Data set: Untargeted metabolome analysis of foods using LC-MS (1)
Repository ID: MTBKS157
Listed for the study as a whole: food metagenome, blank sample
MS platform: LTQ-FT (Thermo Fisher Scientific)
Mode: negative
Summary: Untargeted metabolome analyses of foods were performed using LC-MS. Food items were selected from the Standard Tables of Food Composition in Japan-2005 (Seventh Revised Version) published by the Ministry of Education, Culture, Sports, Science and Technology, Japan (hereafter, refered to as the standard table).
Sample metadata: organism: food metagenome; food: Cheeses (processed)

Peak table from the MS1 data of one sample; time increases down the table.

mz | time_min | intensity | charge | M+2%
857.474 | 13.41 | 2.8e4 | 1 | -
793.238 | 13.44 | 1.4e5 | 1 | -
783.326 | 13.44 | 1.1e5 | 1 | 8
921.297 | 13.44 | 1.1e5 | 1 | -
677.227 | 13.44 | 8.9e4 | - | -
614.243 | 13.44 | 8.1e4 | 2 | -
865.343 | 13.44 | 7.1e4 | 1 | -
736.300 | 13.44 | 6.4e4 | 1 | -
806.270 | 13.44 | 6.4e4 | - | -
607.258 | 13.44 | 6.3e4 | - | -
1106.523 | 13.44 | 5.9e4 | 1 | 20
799.285 | 13.44 | 5.6e4 | 1 | -
1167.388 | 13.44 | 4.0e4 | 1 | -
549.169 | 13.44 | 3.9e4 | 1 | -
670.242 | 13.44 | 3.8e4 | - | -
619.222 | 13.44 | 3.5e4 | 1 | -
843.105 | 13.44 | 3.3e4 | - | -
562.956 | 13.44 | 3.1e4 | - | -
486.184 | 13.44 | 3.0e4 | 1 | -
613.836 | 13.44 | 3.0e4 | - | -
562.076 | 13.44 | 3.0e4 | - | -
519.215 | 13.44 | 2.9e4 | 1 | -
612.650 | 13.44 | 2.8e4 | - | -
517.720 | 13.44 | 2.8e4 | - | -
1110.532 | 13.44 | 2.6e4 | - | -
516.976 | 13.44 | 2.6e4 | - | -
191.020 | 13.47 | 1.3e5 | 1 | -
1101.391 | 13.47 | 5.3e4 | 1 | -
512.200 | 13.47 | 4.0e4 | 1 | -
973.331 | 13.47 | 3.4e4 | 1 | -
964.836 | 13.47 | 3.4e4 | - | -
690.562 | 13.47 | 3.1e4 | - | -
962.255 | 13.47 | 2.8e4 | - | -
591.209 | 13.50 | 8.5e4 | 1 | -
778.311 | 13.50 | 6.7e4 | 1 | -
726.208 | 13.50 | 5.1e4 | 1 | -
833.321 | 13.50 | 3.5e4 | 1 | -
741.306 | 13.50 | 3.1e4 | - | -
1014.312 | 13.50 | 2.9e4 | - | -
687.161 | 13.50 | 2.8e4 | 1 | -
690.573 | 13.50 | 2.7e4 | - | -
850.209 | 13.50 | 2.6e4 | - | -
577.300 | 13.53 | 6.0e4 | 1 | -
579.216 | 13.53 | 4.5e4 | - | -
502.216 | 13.53 | 3.7e4 | - | -
1036.293 | 13.53 | 3.5e4 | 1 | -
586.284 | 13.53 | 2.9e4 | - | -
619.037 | 13.57 | 1.2e5 | 1 | -
953.379 | 13.57 | 5.0e4 | 1 | 10
844.266 | 13.57 | 4.9e4 | 1 | -
387.189 | 13.60 | 7.1e4 | 1 | -
427.011 | 13.60 | 6.9e4 | 1 | -
601.198 | 13.60 | 4.1e4 | 1 | -
890.394 | 13.60 | 3.6e4 | 1 | -
652.238 | 13.60 | 3.1e4 | 1 | -
641.020 | 13.60 | 3.0e4 | 1 | -
342.044 | 13.71 | 4.4e4 | 1 | -
588.171 | 13.71 | 3.0e4 | 1 | -
388.173 | 13.71 | 2.9e4 | 1 | -
364.026 | 13.75 | 2.8e4 | - | -
279.060 | 13.82 | 1.0e5 | 1 | -
430.084 | 13.82 | 7.2e4 | 1 | -
581.109 | 13.86 | 3.7e4 | 1 | -
615.311 | 13.93 | 3.3e4 | 1 | -
494.223 | 14.01 | 7.2e4 | 1 | -
687.404 | 14.13 | 7.7e4 | 1 | 7
557.208 | 14.13 | 7.0e4 | 1 | -
709.387 | 14.13 | 5.6e4 | 1 | -
579.190 | 14.13 | 3.1e4 | 1 | -
455.212 | 14.17 | 7.0e4 | 1 | -
584.255 | 14.21 | 2.6e4 | 1 | -
401.157 | 14.25 | 4.6e4 | 1 | 33
462.166 | 14.32 | 6.2e4 | 1 | -
632.308 | 14.39 | 7.8e4 | 1 | 4
355.199 | 14.43 | 4.3e4 | - | -
717.214 | 14.48 | 3.4e4 | - | -
502.215 | 14.56 | 1.1e5 | 1 | 2
524.198 | 14.77 | 3.7e4 | 1 | -
600.336 | 16.10 | 3.1e4 | 1 | -
435.958 | 18.73 | 9.6e4 | - | -
427.011 | 18.73 | 3.2e4 | - | -
693.294 | 18.76 | 1.3e5 | 1 | -
191.020 | 18.76 | 6.9e4 | 1 | -
1007.491 | 18.76 | 4.3e4 | - | -
683.256 | 18.76 | 2.9e4 | - | -
499.179 | 18.80 | 1.5e5 | 1 | -
1126.513 | 18.80 | 5.3e4 | 1 | -
549.169 | 18.80 | 5.0e4 | 1 | -
679.242 | 18.80 | 4.4e4 | - | -
822.337 | 18.80 | 4.1e4 | 1 | -
944.397 | 18.80 | 3.5e4 | - | -
501.268 | 18.80 | 3.4e4 | 1 | -
941.375 | 18.80 | 3.3e4 | 1 | -
715.290 | 18.80 | 3.2e4 | - | -
937.295 | 18.83 | 1.6e5 | 1 | 7
934.486 | 18.83 | 1.3e5 | 1 | -
819.265 | 18.83 | 1.2e5 | 1 | -
357.142 | 18.83 | 5.6e4 | - | -
630.310 | 18.83 | 5.3e4 | - | -
752.370 | 18.83 | 4.0e4 | 1 | -
